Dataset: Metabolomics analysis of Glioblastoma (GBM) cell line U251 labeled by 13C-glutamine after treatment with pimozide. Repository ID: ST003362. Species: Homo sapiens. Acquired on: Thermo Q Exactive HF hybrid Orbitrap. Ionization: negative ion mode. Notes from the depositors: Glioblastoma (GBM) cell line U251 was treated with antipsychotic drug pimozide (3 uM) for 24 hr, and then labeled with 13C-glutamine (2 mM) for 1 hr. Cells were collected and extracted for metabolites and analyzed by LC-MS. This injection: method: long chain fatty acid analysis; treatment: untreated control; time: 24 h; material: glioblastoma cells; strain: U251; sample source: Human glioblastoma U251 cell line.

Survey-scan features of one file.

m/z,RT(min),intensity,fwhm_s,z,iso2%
524.278,5.04,5.4e5,1,1,-
417.242,5.04,4.8e5,0,-,-
502.294,5.04,3.8e5,1,1,-
467.258,5.04,3.5e5,0,-,-
297.244,5.04,3.4e5,1,-,-
214.049,5.04,3.0e5,0,-,-
303.233,5.04,2.9e5,0,-,-
439.226,5.04,2.9e5,0,-,-
271.228,5.04,2.5e5,1,-,-
331.265,5.04,2.4e5,0,-,-
509.289,5.04,2.2e5,0,-,-
580.364,5.04,2.2e5,1,1,-
469.273,5.04,2.0e5,0,-,-
290.089,5.04,1.9e5,0,-,-
299.260,5.04,1.8e5,1,-,-
184.887,5.04,1.7e5,1,-,-
452.279,5.04,1.7e5,1,-,-
309.280,5.04,1.6e5,1,-,-
504.310,5.04,1.6e5,1,-,-
242.080,5.04,1.6e5,1,-,-
333.281,5.04,1.4e5,0,-,-
279.233,5.04,1.3e5,8,-,-
566.346,5.04,1.3e5,1,-,-
463.226,5.04,1.1e5,0,-,-
554.325,5.04,1.1e5,1,-,-
480.308,5.04,1.1e5,1,-,-
305.249,5.04,1.1e5,0,-,-
267.233,5.04,1.0e5,3,-,-
186.884,5.04,1.0e5,1,-,-
295.228,5.04,9.7e4,1,-,-
632.397,5.04,9.6e4,1,-,-
228.065,5.04,9.6e4,1,-,-
269.212,5.04,9.4e4,4,-,-
382.967,5.04,8.7e4,1,-,-
300.963,5.05,4.5e5,1,1,25
795.519,5.05,4.5e5,1,1,28
771.521,5.05,3.5e5,1,1,15
745.501,5.05,3.4e5,1,1,14
286.948,5.05,2.6e5,1,-,-
210.929,5.05,2.4e5,1,-,-
194.916,5.05,2.3e5,1,-,-
743.483,5.05,1.7e5,1,1,-
368.877,5.05,1.7e5,1,-,-
235.950,5.05,1.6e5,1,-,-
364.891,5.05,1.5e5,1,-,-
325.185,5.05,1.3e5,1,-,-
370.877,5.05,1.2e5,1,-,-
769.499,5.05,1.1e5,1,1,-
221.935,5.05,1.0e5,2,-,-
473.281,5.05,9.9e4,1,-,-
272.932,5.05,9.9e4,1,-,-
717.471,5.05,9.5e4,1,1,-
767.482,5.05,9.3e4,1,1,-
474.925,5.05,8.8e4,1,-,-
522.285,5.05,8.7e4,1,-,-
190.929,5.05,8.6e4,4,-,-
340.882,5.05,8.5e4,1,-,-
204.905,5.05,5.8e5,2,-,-
314.979,5.05,5.0e5,1,1,32
396.920,5.05,4.4e5,1,1,37
410.936,5.05,4.3e5,1,1,37
201.905,5.05,3.9e5,2,-,-
336.896,5.05,3.8e5,1,-,-
742.542,5.05,3.7e5,1,-,-
198.906,5.05,3.4e5,2,-,-
216.965,5.05,3.4e5,2,-,-
366.927,5.05,2.8e5,1,-,-
352.911,5.05,2.8e5,1,-,-
744.557,5.05,2.7e5,1,1,-
248.080,5.05,2.7e5,2,2,-
460.222,5.05,1.9e5,1,-,-
738.348,5.05,1.8e5,1,1,-
384.894,5.05,1.5e5,1,-,-
568.885,5.05,1.4e5,1,-,-
390.928,5.05,1.3e5,1,-,-
354.909,5.05,1.3e5,1,-,-
766.544,5.05,1.3e5,1,1,-
338.895,5.05,1.3e5,2,-,-
231.968,5.05,1.3e5,2,-,-
570.883,5.05,1.2e5,1,-,-
245.984,5.05,1.2e5,2,-,-
362.933,5.05,1.1e5,1,-,-
192.961,5.05,1.1e5,1,-,-
794.579,5.05,1.1e5,1,-,-
768.559,5.05,1.0e5,1,-,-
582.902,5.05,1.0e5,1,-,-
348.916,5.05,1.0e5,1,-,-
404.945,5.05,1.0e5,1,-,-
213.056,5.05,1.0e5,2,-,-
566.886,5.05,9.9e4,1,-,-
584.900,5.05,9.7e4,1,-,-
716.526,5.05,8.9e4,1,-,-
778.579,5.05,8.5e4,1,1,-
217.963,5.05,8.4e4,5,-,-
793.500,5.05,8.2e4,1,-,-
554.869,5.05,7.8e4,1,-,-
210.901,5.05,7.8e4,2,-,-
202.904,5.05,3.7e5,2,-,-
363.919,5.05,2.9e5,1,-,-
349.903,5.05,2.5e5,2,-,-
203.905,5.05,2.4e5,2,-,-
206.907,5.05,2.3e5,2,-,-
200.904,5.05,2.2e5,2,-,-
222.956,5.05,2.0e5,3,-,-
368.924,5.05,1.3e5,1,-,-
231.980,5.05,1.2e5,2,-,-
390.965,5.05,1.1e5,1,-,-
376.950,5.05,1.1e5,1,-,-
210.911,5.05,1.1e5,2,-,-
268.942,5.05,1.0e5,2,-,-
223.019,5.05,9.3e4,6,-,-
335.887,5.05,8.8e4,4,-,-
230.869,5.05,7.8e4,1,-,-
202.988,5.05,5.8e5,2,1,6
213.150,5.05,4.8e5,9,1,-
251.129,5.05,1.6e5,3,-,-
365.920,5.05,1.3e5,1,-,-
332.902,5.05,8.5e4,2,-,-
180.957,5.05,7.8e4,2,-,-
265.148,5.05,2.2e5,3,1,-
188.972,5.05,1.7e5,4,-,-
183.006,5.05,1.4e5,1,-,-
247.983,5.05,1.2e5,9,-,-
241.218,5.05,1.1e5,4,-,-
199.171,5.05,9.0e4,5,-,-
181.010,5.05,8.9e4,2,-,-
227.202,5.06,2.7e5,4,1,-
201.958,5.06,2.3e5,2,-,-
414.160,5.06,1.9e5,3,1,34
207.968,5.06,1.7e5,19,-,-
189.958,5.06,1.6e5,6,-,-
209.005,5.06,1.1e5,192,-,-
207.139,5.06,8.7e4,3,-,-
221.119,5.06,7.8e4,3,-,-
202.966,5.06,7.7e4,3,-,-
277.973,5.06,5.7e5,17,1,-
213.041,5.06,2.1e5,4,2,-
221.947,5.06,5.5e5,4,-,-
263.958,5.06,2.8e5,6,-,-
400.144,5.06,1.6e5,4,1,-
207.932,5.06,1.6e5,5,-,-
194.989,5.06,1.0e5,19,-,-
211.919,5.06,8.9e4,3,-,-
253.218,5.07,5.5e5,8,1,-
255.124,5.07,4.3e5,6,1,-
256.237,5.07,2.1e5,35,-,-
251.202,5.07,8.8e4,9,-,-
199.135,5.08,3.0e5,17,-,-
301.166,5.08,1.4e5,4,1,-
215.129,5.08,1.2e5,6,-,-
271.192,5.08,1.7e5,5,1,-
380.245,5.10,3.9e5,5,1,-
269.140,5.11,3.0e5,8,-,-
337.214,5.13,8.8e4,7,-,-
227.129,5.17,8.6e4,11,-,-
311.151,5.19,1.5e5,10,-,-
383.106,5.19,1.5e5,6,1,-
185.119,5.22,2.3e5,14,-,-
506.209,5.23,8.6e4,12,-,-
281.176,5.28,8.4e4,17,-,-
431.229,5.29,3.0e5,6,1,6
608.322,5.32,1.0e5,19,-,-
225.150,5.36,9.4e4,16,-,-
330.175,5.36,3.2e5,9,1,-
233.122,5.36,1.1e5,8,-,-
255.067,5.38,9.5e4,7,-,-
237.114,5.48,1.2e5,7,1,-
329.177,5.49,2.0e5,6,-,-
279.127,5.49,1.4e5,7,-,-
431.229,5.52,2.8e5,5,1,-
357.192,5.52,1.5e5,12,-,-
215.166,5.53,1.7e5,10,-,-
285.126,5.54,1.9e5,8,1,-
187.135,5.55,2.7e5,10,-,-
215.129,5.57,8.1e4,15,-,-
297.219,5.59,4.1e5,10,-,-
233.122,5.64,9.6e4,8,1,-
301.166,5.66,1.2e5,10,1,-
304.213,5.67,8.3e4,24,-,-
193.088,5.67,2.7e5,11,-,-
299.187,5.67,1.7e5,19,-,-
281.143,5.68,1.3e5,8,1,-
256.192,5.71,1.6e5,5,-,-
243.161,5.72,2.0e5,9,1,-
227.129,5.75,1.2e5,10,-,-
359.256,5.78,8.6e4,8,1,-
197.155,5.81,1.6e5,9,-,-
373.271,5.81,2.1e5,8,-,-
321.213,5.83,1.1e5,7,1,-
346.235,5.83,3.8e5,8,1,-
397.233,5.83,1.4e5,8,1,11
283.239,5.83,1.3e5,7,-,-
326.246,5.84,1.9e5,7,-,-
319.216,5.84,3.4e5,7,-,-
233.122,5.84,8.5e4,6,-,-
283.155,5.88,1.2e5,10,1,-
219.103,6.00,2.1e5,12,-,-
201.150,6.00,1.8e5,8,-,-
398.220,6.06,1.4e5,5,-,-
241.071,6.09,1.1e5,9,-,-
240.067,6.10,5.7e5,8,-,-
187.098,6.15,1.3e5,16,-,-
281.143,6.15,1.2e5,7,-,-
279.127,6.15,2.0e5,6,1,-
220.551,6.17,8.4e4,44,-,-
237.150,6.17,2.3e5,11,-,-
191.108,6.20,3.5e5,10,-,-
239.060,6.21,2.3e5,10,-,-
220.049,6.21,3.1e5,48,-,-
229.181,6.21,2.1e5,8,1,-
441.105,6.22,1.6e5,45,-,-
460.221,6.22,9.6e4,3,-,-
223.101,6.23,8.5e4,7,-,-
258.154,6.24,1.2e5,6,1,-
304.149,6.24,1.1e5,7,-,-
218.988,6.24,1.0e5,13,-,-
207.139,6.24,8.4e4,8,-,-
471.260,6.27,2.3e5,7,1,-
353.070,6.27,1.5e5,10,1,-
457.245,6.27,1.9e5,7,1,-
382.073,6.28,2.0e5,11,1,-
227.166,6.29,3.9e5,10,-,-
507.297,6.29,3.8e5,4,1,-
461.181,6.29,1.4e5,6,-,-
327.164,6.29,9.8e4,7,-,-
343.177,6.30,1.2e5,11,-,-
210.159,6.30,4.7e5,11,-,-
335.148,6.30,1.8e5,7,1,-
295.156,6.30,1.3e5,14,1,-
321.132,6.30,3.6e5,6,1,-
215.166,6.31,8.3e4,7,-,-
253.218,6.33,8.9e4,72,-,-
445.186,6.34,1.0e5,11,-,-
431.170,6.34,9.1e4,11,-,-
383.050,6.36,2.9e5,6,-,-
437.303,6.37,1.4e5,6,1,-
451.318,6.37,1.1e5,5,-,-
255.106,6.38,3.2e5,5,1,-
253.180,6.38,2.4e5,5,-,-
270.171,6.38,1.1e5,4,-,-
285.207,6.40,1.7e5,13,-,-
429.081,6.41,8.2e4,5,1,-
447.166,6.41,1.5e5,12,1,-
380.245,6.42,1.4e5,8,-,-
283.101,6.44,1.4e5,5,-,-
187.134,6.48,4.4e5,8,-,-
185.082,6.50,1.9e5,13,-,-
775.274,6.50,8.9e4,6,-,-
454.085,6.51,1.7e5,21,-,-
459.079,6.51,3.6e5,21,1,6
436.119,6.51,1.6e5,20,-,-
415.234,6.51,9.0e4,29,-,-
201.114,6.51,1.5e5,17,-,-
485.083,6.51,1.1e5,8,1,-
524.067,6.52,7.7e4,20,-,-
402.160,6.52,1.1e5,6,-,-
422.163,6.53,8.8e4,6,-,-
416.175,6.53,9.9e4,6,-,-
353.197,6.54,9.1e4,6,1,-
557.104,6.54,8.4e4,9,-,-
506.209,6.57,1.2e5,14,1,-
533.106,6.58,7.9e4,4,1,-
285.126,6.59,3.9e5,5,1,-
225.150,6.60,2.1e5,15,-,-
287.187,6.60,1.6e5,12,1,-
209.155,6.61,4.6e5,6,1,-
387.159,6.63,9.1e4,4,-,-
379.234,6.65,1.1e5,4,1,-
365.219,6.65,9.7e4,4,-,-
234.065,6.65,9.6e4,47,2,-
361.132,6.66,1.5e5,5,1,-
313.148,6.67,1.7e5,5,1,-
337.054,6.67,5.0e5,5,1,5
263.132,6.67,8.0e4,5,-,-
340.196,6.72,1.7e5,4,1,-
447.164,6.72,1.3e5,9,1,-
461.181,6.72,1.3e5,12,-,-
191.108,6.74,1.8e5,13,1,-
237.150,6.76,1.6e5,11,-,-
359.292,6.77,9.2e4,5,1,-
345.277,6.78,9.3e4,5,-,-
325.148,6.78,8.1e4,8,-,-
215.166,6.78,1.6e5,6,-,-
387.159,6.79,8.8e4,4,-,-
257.176,6.79,1.6e5,7,1,-
239.129,6.80,3.3e5,15,1,-
461.071,6.80,2.3e5,6,1,-
515.080,6.80,8.5e4,4,1,-
269.130,6.81,2.1e5,4,1,-
340.196,6.82,1.3e5,4,-,-
279.127,6.83,2.1e5,6,1,-
449.148,6.83,8.7e4,4,-,-
430.084,6.84,4.9e5,4,-,-
341.005,6.84,1.8e5,251,-,-
276.992,6.84,1.0e5,200,-,-
431.083,6.85,1.1e5,3,-,-
321.017,6.85,8.2e4,152,-,-
211.134,6.86,4.6e5,8,1,-
405.018,6.86,1.5e5,109,-,-
549.104,6.86,8.7e4,12,-,-
368.998,6.86,8.4e4,132,-,-
333.018,6.86,8.0e4,118,-,-
264.992,6.87,1.2e5,173,-,-
422.313,6.87,1.0e5,8,-,-
289.010,6.87,8.9e4,165,-,-
375.287,6.87,7.7e4,8,-,-
447.194,6.87,2.2e5,7,-,-
355.021,6.87,1.4e5,182,-,-
240.992,6.87,8.4e4,89,-,-
301.011,6.87,7.9e4,116,-,-
459.080,6.87,1.0e5,6,-,-
326.228,6.88,2.3e5,6,1,-
481.296,6.88,2.0e5,4,1,-
305.024,6.88,1.2e5,138,-,-
337.030,6.88,1.0e5,130,-,-
371.177,6.88,2.0e5,5,-,-
251.166,6.88,1.9e5,5,1,-
291.008,6.88,1.8e5,219,-,-
241.011,6.88,1.3e5,173,-,-
388.181,6.88,1.2e5,6,-,-
296.998,6.88,1.1e5,138,-,-
223.001,6.88,9.9e4,185,-,-
383.016,6.88,8.7e4,56,-,-
467.281,6.88,1.8e5,4,1,-
391.000,6.88,1.3e5,87,-,-
226.995,6.88,1.0e5,195,-,-
459.219,6.88,8.9e4,4,-,-
372.184,6.89,1.1e5,6,-,-
385.704,6.89,8.8e4,6,-,-
319.002,6.89,8.7e4,153,-,-
272.998,6.89,8.1e4,124,-,-
273.017,6.89,1.3e5,195,-,-
410.303,6.89,1.1e5,5,-,-
303.008,6.89,9.4e4,121,-,-
211.098,6.89,8.0e4,143,-,-
336.266,6.89,5.4e5,6,-,-
351.250,6.89,1.8e5,6,-,-
323.014,6.89,1.6e5,196,-,-
279.161,6.89,1.0e5,5,-,-
461.210,6.90,1.9e5,6,-,-
325.235,6.90,1.3e5,6,-,-
308.998,6.90,1.3e5,206,-,-
313.166,6.90,1.2e5,9,-,-
339.008,6.90,1.1e5,155,-,-
323.151,6.90,3.6e5,5,-,-
229.145,6.90,3.5e5,8,-,-
229.181,6.90,1.5e5,6,-,-
307.001,6.90,1.1e5,152,-,-
351.009,6.90,8.8e4,146,-,-
262.994,6.90,8.1e4,142,-,-
358.994,6.90,1.1e5,146,-,-
387.029,6.90,1.1e5,92,-,-
248.141,6.91,1.3e5,12,-,-
401.005,6.91,7.9e4,55,-,-
269.176,6.93,8.0e4,7,-,-
199.134,6.94,2.6e5,10,-,-
418.282,6.96,8.3e4,9,-,-
454.293,6.96,1.2e5,6,1,-
437.303,6.97,1.8e5,7,-,-
451.318,6.97,1.5e5,7,1,-
337.171,6.98,1.2e5,9,-,-
227.166,7.01,2.9e5,11,1,-
311.187,7.05,1.0e5,8,-,-
281.176,7.05,1.3e5,14,1,-
461.236,7.06,1.1e5,6,-,-
201.150,7.09,2.0e5,6,1,-
286.239,7.09,2.8e5,4,1,-
209.155,7.11,9.8e4,18,-,-
372.276,7.12,1.6e5,8,1,-
427.355,7.12,4.9e5,5,1,-
442.374,7.12,1.2e5,5,-,-
441.371,7.13,4.3e5,5,-,-
376.217,7.14,4.8e5,4,1,-
461.181,7.14,1.4e5,7,-,-
341.180,7.14,1.0e5,9,1,-
411.239,7.15,2.9e5,7,1,-
654.421,7.15,1.3e5,3,1,-
474.237,7.15,8.2e4,4,-,-
467.229,7.16,1.2e5,4,1,-
448.164,7.16,8.6e4,9,1,-
483.151,7.16,8.5e4,32,-,-
287.013,7.16,9.8e4,125,-,-
558.121,7.16,1.4e5,9,-,-
421.143,7.16,4.4e5,8,-,-
281.143,7.16,3.6e5,4,1,-
475.197,7.16,2.3e5,6,-,-
423.140,7.17,1.5e5,5,1,-
448.195,7.17,1.0e5,8,-,-
273.092,7.17,3.8e5,9,1,-
437.024,7.17,1.2e5,92,-,-
485.091,7.17,8.6e4,4,1,-
422.146,7.18,1.2e5,5,-,-
423.007,7.18,1.4e5,103,-,-
544.104,7.18,1.3e5,10,-,-
283.002,7.18,1.0e5,139,-,-
227.057,7.18,4.9e5,41,-,-
269.140,7.18,8.1e4,17,-,-
267.008,7.19,9.1e4,163,-,-
234.065,7.20,1.5e5,19,2,-
227.559,7.20,1.1e5,39,-,-
